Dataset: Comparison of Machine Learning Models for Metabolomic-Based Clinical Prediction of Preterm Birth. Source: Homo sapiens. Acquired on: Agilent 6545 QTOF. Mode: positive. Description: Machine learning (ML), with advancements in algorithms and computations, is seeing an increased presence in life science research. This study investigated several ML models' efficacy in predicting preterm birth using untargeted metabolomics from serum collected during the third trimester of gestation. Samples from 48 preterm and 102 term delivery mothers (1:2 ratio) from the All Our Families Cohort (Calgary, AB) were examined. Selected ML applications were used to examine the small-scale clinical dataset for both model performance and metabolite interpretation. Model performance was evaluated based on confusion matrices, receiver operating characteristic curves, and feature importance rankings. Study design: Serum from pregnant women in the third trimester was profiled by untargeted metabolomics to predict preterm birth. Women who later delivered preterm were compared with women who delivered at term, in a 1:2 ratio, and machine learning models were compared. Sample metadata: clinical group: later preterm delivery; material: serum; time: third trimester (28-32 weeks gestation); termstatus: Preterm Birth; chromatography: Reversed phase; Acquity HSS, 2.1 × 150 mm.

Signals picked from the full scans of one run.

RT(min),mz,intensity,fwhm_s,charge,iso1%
3.83,545.293,7.4e2,13,-,-
3.83,158.153,5.4e2,3,-,-
3.83,193.083,3.7e2,4,-,-
3.83,174.057,3.0e2,1,-,-
3.84,70.513,2.8e2,4,-,-
3.84,102.091,7.2e2,5,-,-
3.85,243.120,6.1e2,10,-,-
3.85,229.104,5.2e2,6,-,-
3.85,197.078,7.2e2,9,-,-
3.85,505.301,4.8e2,12,-,-
3.85,478.250,3.5e2,2,-,-
3.85,267.119,3.2e2,3,-,-
3.85,240.120,2.8e2,2,-,-
3.86,333.115,4.0e2,2,-,-
3.87,88.952,3.3e2,5,-,-
3.88,483.256,5.0e2,18,-,-
3.88,180.100,2.8e2,5,-,-
3.89,225.073,4.1e2,6,-,-
3.89,943.988,2.9e2,6,-,-
3.89,215.089,3.8e2,4,-,-
3.90,158.002,3.8e2,13,-,-
3.90,253.155,7.9e2,4,-,-
3.90,299.145,4.9e2,4,-,-
3.91,250.083,4.6e2,5,-,-
3.91,138.091,3.7e2,4,-,-
3.91,224.163,3.7e2,3,-,-
3.91,193.047,3.2e2,2,-,-
3.91,242.175,6.1e2,5,-,-
3.92,233.125,5.2e2,3,-,-
3.92,220.934,3.3e2,3,-,-
3.92,330.178,3.2e2,3,-,-
3.93,208.094,5.8e2,4,-,-
3.94,144.102,8.7e2,3,-,-
3.94,125.060,7.5e2,3,-,-
3.94,194.118,4.3e2,7,-,-
3.94,147.042,3.7e2,2,-,-
3.95,214.008,1.1e3,3,-,-
3.95,100.112,3.5e2,6,-,-
3.95,289.125,1.0e3,4,-,-
3.95,374.204,9.0e2,3,-,-
3.95,125.107,4.7e2,4,-,-
3.95,478.251,4.7e2,7,-,-
3.95,100.998,3.2e2,21,-,-
3.96,214.917,3.8e2,28,-,-
3.96,404.214,8.1e2,8,-,-
3.96,344.227,5.8e2,3,-,-
3.96,192.063,5.1e2,3,-,-
3.96,176.069,3.3e2,2,-,-
3.96,182.115,3.3e2,3,-,-
3.96,131.001,3.1e2,2,-,-
3.97,104.008,3.3e2,14,-,-
3.97,255.170,2.9e2,2,-,-
3.97,202.048,6.1e2,3,-,-
3.98,263.073,3.5e2,3,-,-
3.98,499.251,3.3e2,1,-,-
3.99,291.168,9.0e2,3,-,-
3.99,515.282,9.0e2,7,-,-
3.99,589.319,4.9e2,22,-,-
4.00,217.097,1.0e3,3,-,-
4.00,144.081,5.2e2,3,-,-
4.00,275.141,3.6e2,2,-,-
4.00,183.063,4.1e2,3,-,-
4.01,151.073,7.9e2,3,-,-
4.01,388.220,4.3e2,3,-,-
4.02,179.067,3.1e2,3,-,-
4.03,386.203,4.2e2,15,-,-
4.03,230.084,3.9e2,3,-,-
4.03,110.008,2.9e2,5,-,-
4.03,390.248,5.8e2,3,-,-
4.05,639.354,1.1e3,12,-,-
4.05,180.100,5.8e2,6,-,-
4.05,700.387,4.8e2,13,-,-
4.05,66.004,3.7e2,5,-,-
4.05,88.952,3.1e2,6,-,-
4.06,656.361,6.8e2,12,-,-
4.06,196.058,6.3e2,3,-,-
4.06,97.968,3.7e2,1,-,-
4.07,167.067,4.0e2,2,-,-
4.07,183.082,3.4e2,3,-,-
4.08,185.079,1.0e3,3,-,-
4.08,158.002,3.1e2,2,-,-
4.09,293.185,4.0e2,2,-,-
4.09,225.073,3.3e2,4,-,-
4.10,616.367,3.1e2,7,-,-
4.11,243.120,8.1e2,4,-,-
4.11,377.140,4.3e2,2,-,-
4.11,259.115,7.4e2,8,-,-
4.12,640.358,3.6e2,9,-,-
4.12,594.324,4.5e2,14,-,-
4.12,441.246,4.0e2,4,-,-
4.13,289.125,6.2e2,3,-,-
4.13,542.298,3.8e2,17,-,-
4.13,449.243,3.2e2,2,-,-
4.13,255.084,3.4e2,3,-,-
4.14,217.131,3.4e2,2,-,-
4.14,186.068,3.4e2,1,-,-
4.15,344.194,1.0e3,7,-,-
4.15,202.084,5.9e2,3,-,-
4.16,277.176,3.9e2,4,-,-
4.17,541.298,1.0e3,18,-,-
4.17,241.104,9.8e2,5,-,-
4.17,271.115,5.5e2,6,-,-
4.17,201.110,3.7e2,3,-,-
4.17,134.118,3.3e2,30,-,-
4.17,110.008,2.4e2,4,-,-
4.18,366.237,1.1e3,3,-,-
4.18,245.186,4.1e2,2,-,-
4.18,287.100,1.1e3,3,-,-
4.18,265.118,7.0e2,4,-,-
4.18,943.987,3.2e2,3,-,-
4.18,221.129,2.7e2,2,-,-
4.18,509.272,2.5e2,4,-,-
4.19,213.072,4.0e2,3,-,-
4.19,104.008,3.1e2,4,-,-
4.20,180.065,7.2e2,3,-,-
4.21,105.033,1.1e3,3,-,-
4.21,333.150,7.4e2,3,-,-
4.21,160.133,6.2e2,4,-,-
4.21,202.047,3.8e2,2,-,-
4.21,100.998,3.4e2,2,-,-
4.21,224.029,3.3e2,3,-,-
4.21,66.004,3.2e2,6,-,-
4.22,291.168,4.4e2,5,-,-
4.22,197.115,3.2e2,1,-,-
4.22,89.940,3.7e2,7,-,-
4.23,407.188,8.2e2,3,-,-
4.23,213.012,5.2e2,3,-,-
4.23,193.143,6.6e2,5,-,-
4.23,364.221,3.3e2,9,-,-
4.24,622.763,3.4e2,1,-,-
4.24,614.780,7.3e2,3,2,62
4.24,235.094,6.2e2,5,-,-
4.24,148.562,3.7e2,2,-,-
4.25,402.235,9.6e2,4,-,-
4.25,415.512,8.8e2,3,3,70
4.25,287.146,3.9e2,3,-,-
4.25,278.099,3.1e2,4,-,-
4.25,700.387,2.3e2,2,-,-
4.26,626.350,6.9e2,16,-,-
4.26,311.886,5.5e2,4,-,-
4.26,402.863,3.6e2,4,-,-
4.26,353.490,3.8e2,2,-,-
4.26,811.455,3.7e2,15,-,-
4.26,111.968,3.7e2,12,-,-
4.26,104.008,2.6e2,3,-,-
4.26,88.952,2.4e2,4,-,-
4.27,767.428,7.5e2,12,1,44
4.27,463.529,6.6e2,3,3,64
4.27,229.104,6.1e2,8,-,-
4.27,686.807,5.4e2,2,-,-
4.27,635.351,3.9e2,6,-,-
4.27,434.519,5.5e2,2,3,53
4.27,450.880,5.1e2,3,3,74
4.27,347.899,4.8e2,3,-,-
4.27,643.290,3.5e2,2,-,-
4.28,652.366,1.1e3,15,-,-
4.28,303.156,5.3e2,4,-,-
4.28,504.778,3.7e2,5,2,81
4.28,687.307,3.2e2,2,-,-
4.29,705.392,4.3e2,11,-,-
4.29,751.427,4.3e2,12,-,-
4.29,208.094,3.4e2,2,-,-
4.30,186.149,8.7e2,3,-,-
4.30,314.217,4.4e2,3,-,-
4.30,943.989,2.6e2,5,-,-
4.30,227.089,5.0e2,4,-,-
4.30,245.135,3.3e2,3,-,-
4.31,191.068,6.9e2,4,-,-
4.31,241.104,2.6e2,2,-,-
4.32,256.190,1.1e3,4,-,-
4.32,238.180,7.8e2,4,-,-
4.32,194.116,4.8e2,2,-,-
4.32,209.078,4.8e2,10,-,-
4.32,400.219,4.2e2,15,-,-
4.32,472.756,3.5e2,5,-,-
4.32,441.738,8.4e2,10,2,53
4.33,432.279,5.3e2,3,-,-
4.33,267.120,5.7e2,20,-,-
4.33,552.314,3.1e2,3,-,-
4.33,224.126,3.0e2,3,-,-
4.34,225.110,3.7e2,4,-,-
4.34,419.757,3.7e2,9,-,-
4.34,816.458,2.9e2,2,-,-
4.34,377.157,4.3e2,4,-,-
4.34,125.071,4.3e2,3,-,-
4.34,450.743,3.9e2,11,-,-
4.34,781.445,2.8e2,2,-,-
4.34,638.351,2.6e2,3,-,-
4.35,174.068,9.1e2,3,-,-
4.35,878.497,7.0e2,6,1,58
4.35,386.203,5.4e2,2,-,-
4.35,251.125,4.9e2,4,-,-
4.35,755.311,4.6e2,4,-,-
4.35,196.050,4.2e2,2,-,-
4.35,456.249,3.2e2,4,-,-
4.35,700.387,2.7e2,3,-,-
4.35,507.195,7.5e2,3,3,51
4.35,752.303,6.4e2,3,2,69
4.35,737.419,5.9e2,9,1,45
4.35,560.312,3.8e2,7,2,78
4.35,746.419,2.9e2,2,-,-
4.35,97.969,2.8e2,4,-,-
4.36,376.907,8.9e2,3,-,-
4.37,763.434,9.2e2,14,1,44
4.37,139.075,6.6e2,6,-,-
4.37,862.494,3.6e2,7,-,-
4.37,755.813,3.1e2,3,-,-
4.37,620.340,2.6e2,3,-,-
4.37,597.821,2.6e2,4,-,-
4.37,502.540,5.9e2,3,-,-
4.37,653.365,4.6e2,21,-,-
4.38,303.141,9.9e2,7,-,-
4.38,247.141,5.0e2,3,-,-
4.38,196.094,1.0e3,4,-,-
4.38,498.276,4.2e2,11,-,-
4.38,528.792,2.5e2,2,-,-
4.39,506.277,7.0e2,14,-,-
4.39,971.554,6.4e2,13,1,60
4.39,505.271,2.6e2,2,-,-
4.39,166.123,4.2e2,3,-,-
4.39,943.988,3.3e2,5,-,-
4.40,477.306,6.8e2,10,-,-
4.40,451.214,5.5e2,2,-,-
4.40,528.290,4.7e2,14,-,-
4.40,227.089,3.3e2,2,-,-
4.40,235.094,4.2e2,4,-,-
4.40,214.917,3.7e2,28,-,-
4.40,63.003,3.4e2,3,-,-
4.41,239.089,5.6e2,8,-,-
4.42,377.176,4.7e2,3,-,-
4.42,122.096,3.0e2,7,-,-
4.42,612.361,2.9e2,2,-,-
4.43,223.093,1.0e3,6,-,-
4.43,848.487,2.6e2,2,-,-
4.44,111.117,1.1e3,3,-,-
4.44,169.120,3.5e2,1,-,-
4.44,497.774,9.2e2,12,-,-
4.44,475.290,4.5e2,10,-,-
4.44,104.008,3.6e2,3,-,-
4.45,142.976,7.2e2,221,-,-
4.45,506.779,4.5e2,11,-,-
4.45,257.136,3.7e2,4,-,-
4.45,66.004,3.5e2,4,-,-
4.45,100.112,3.2e2,3,-,-
4.45,303.166,3.1e2,7,-,-
4.45,708.411,6.9e2,7,-,-
4.45,253.104,4.9e2,9,-,-
4.45,213.110,4.2e2,11,-,-
4.45,191.068,3.9e2,4,-,-
4.45,486.281,3.1e2,7,-,-
4.45,448.745,3.0e2,5,-,-
4.46,275.137,8.1e2,4,-,-
4.46,258.130,4.1e2,8,-,-
4.46,248.125,3.2e2,3,-,-
4.47,455.261,9.6e2,5,-,-
4.47,476.303,4.5e2,3,-,-
4.47,257.099,4.4e2,3,-,-
4.48,193.084,5.6e2,4,-,-
4.49,285.130,5.0e2,9,-,-
4.49,943.987,3.0e2,9,-,-
4.49,553.810,6.1e2,10,-,-
4.49,562.313,5.1e2,13,-,-
4.49,483.287,2.8e2,2,-,-
4.50,583.825,4.7e2,14,2,78
4.50,134.118,3.0e2,7,-,-
4.50,255.120,4.3e2,7,-,-
4.51,511.287,3.8e2,16,-,-
4.51,241.104,8.1e2,3,-,-
4.51,132.004,4.0e2,60,-,-
4.51,329.156,3.6e2,9,-,-
4.51,504.782,3.2e2,4,-,-
4.52,215.138,5.0e2,3,-,-
4.52,848.485,2.8e2,2,-,-
4.53,818.476,1.1e3,8,1,36
4.53,561.811,7.0e2,14,-,-
4.53,420.733,3.9e2,6,-,-
4.53,122.019,3.9e2,16,-,-
4.54,77.998,4.1e2,16,-,-
4.54,639.860,3.0e2,8,-,-
4.54,104.008,2.7e2,2,-,-
4.54,553.308,1.1e3,13,-,-
4.54,200.097,7.0e2,4,-,-
4.54,192.099,5.6e2,4,-,-
4.54,172.096,4.2e2,3,-,-
4.54,514.305,3.8e2,7,-,-
4.55,874.502,4.3e2,22,-,-
4.55,560.316,3.5e2,10,-,-
4.56,100.075,2.7e2,3,-,-
4.56,210.110,7.7e2,3,-,-
4.56,530.824,4.2e2,10,-,-
4.56,625.372,2.8e2,2,-,-
4.57,248.125,4.3e2,4,-,-
4.58,639.358,5.0e2,14,-,-
4.58,100.998,2.6e2,4,-,-
4.58,566.329,8.6e2,11,-,-
4.58,235.094,8.2e2,7,-,-
4.58,386.204,5.8e2,5,-,-
4.58,616.344,3.4e2,9,-,-
4.58,313.664,3.3e2,3,-,-
4.58,213.110,3.3e2,4,-,-
4.58,229.106,3.0e2,3,-,-
4.58,131.929,3.0e2,6,-,-
4.58,97.969,2.5e2,2,-,-
4.59,617.345,7.0e2,13,2,69
4.59,224.127,4.7e2,3,-,-
4.59,294.690,4.4e2,3,-,-
4.59,295.114,3.7e2,8,-,-
4.59,100.112,3.2e2,7,-,-
4.59,568.817,3.0e2,3,-,-
4.59,588.373,7.2e2,5,-,-
4.59,225.110,3.9e2,8,-,-
4.59,129.958,3.2e2,6,-,-
4.60,504.279,4.5e2,16,-,-
4.60,110.008,3.3e2,4,-,-
4.60,476.267,5.8e2,12,2,66
4.60,609.344,5.7e2,16,-,-
4.60,358.209,4.9e2,4,-,-
4.61,347.166,7.8e2,7,-,-
4.61,559.814,5.7e2,11,-,-
4.61,567.328,3.0e2,8,-,-
4.61,402.235,5.3e2,4,-,-
4.61,455.261,2.4e2,3,-,-
4.62,209.078,7.4e2,6,-,-
4.62,199.131,6.5e2,5,-,-
4.62,427.741,6.0e2,15,-,-
4.62,586.358,3.5e2,7,-,-
4.63,673.380,4.9e2,15,-,-
4.63,273.130,4.4e2,2,-,-
4.63,414.235,3.8e2,17,-,-
4.64,69.515,4.1e2,39,-,-
4.64,193.083,3.8e2,3,-,-
4.64,122.096,2.7e2,5,-,-
4.64,586.858,2.4e2,3,-,-
4.64,239.088,5.1e2,5,-,-
4.65,664.376,1.0e3,12,1,24
4.65,451.250,7.8e2,4,-,-
4.65,531.801,7.4e2,11,-,-
4.65,215.126,3.9e2,6,-,-
4.65,671.880,3.0e2,3,-,-
4.66,672.879,6.5e2,12,-,-
4.66,329.156,2.9e2,2,-,-
4.66,104.008,3.4e2,2,-,-
4.67,602.339,2.7e2,4,-,-
4.67,985.569,2.7e2,6,-,-
4.67,532.302,4.7e2,12,-,-
4.67,694.892,3.9e2,12,2,92
4.68,183.063,4.8e2,4,-,-
4.69,719.910,8.5e2,11,-,-
4.69,207.099,3.7e2,4,-,-
4.69,615.849,3.7e2,12,-,-
4.69,469.277,2.7e2,4,-,-
4.69,728.413,6.7e2,11,-,-
4.69,929.543,5.2e2,11,-,-
4.69,273.129,4.3e2,5,-,-
4.69,727.413,3.9e2,13,-,-
4.70,587.836,5.3e2,12,-,-
4.70,350.225,4.6e2,8,-,-
4.70,265.104,4.5e2,14,-,-
4.70,679.886,3.1e2,9,-,-
4.70,471.195,1.1e3,4,-,-
4.70,286.237,6.6e2,3,-,-
4.70,378.217,5.7e2,6,-,-
4.70,615.348,4.5e2,18,-,-
4.70,112.966,3.7e2,6,-,-
4.70,751.430,3.3e2,9,-,-
4.71,229.107,1.0e3,3,-,-
4.71,163.549,6.2e2,3,-,-
4.71,283.151,4.6e2,6,-,-
4.71,217.143,4.4e2,2,-,-
4.71,750.425,4.2e2,13,2,80
4.71,473.193,3.6e2,3,-,-
4.71,397.158,8.5e2,8,-,-
4.71,728.914,5.5e2,12,-,-
4.71,261.156,4.9e2,3,-,-
4.71,670.881,4.6e2,14,2,87
4.71,225.110,3.8e2,5,-,-
4.72,774.942,9.3e2,11,1,54
4.72,386.203,8.0e2,3,-,-
4.72,267.120,5.4e2,7,-,-
4.72,283.114,5.1e2,22,-,-
4.72,82.021,4.5e2,27,-,-
4.72,189.050,3.8e2,1,-,-
4.72,840.483,2.8e2,6,-,-
4.72,335.136,6.2e2,3,-,-
4.72,726.918,3.9e2,12,-,-
4.72,399.157,3.8e2,3,-,-
4.72,733.422,3.4e2,3,-,-
4.72,428.242,2.9e2,4,-,-
4.73,91.006,5.3e2,155,-,-
4.73,122.096,2.6e2,2,-,-
4.74,775.444,9.0e2,12,-,-
4.74,784.449,5.2e2,12,2,53
4.74,642.869,6.7e2,12,2,70
4.74,219.099,5.7e2,3,-,-
4.74,174.149,4.6e2,3,-,-
4.74,330.190,3.3e2,2,-,-
4.75,783.947,5.7e2,13,-,-
4.75,251.125,5.7e2,12,-,-
4.75,134.118,2.9e2,4,-,-
4.76,452.735,2.6e2,2,-,-
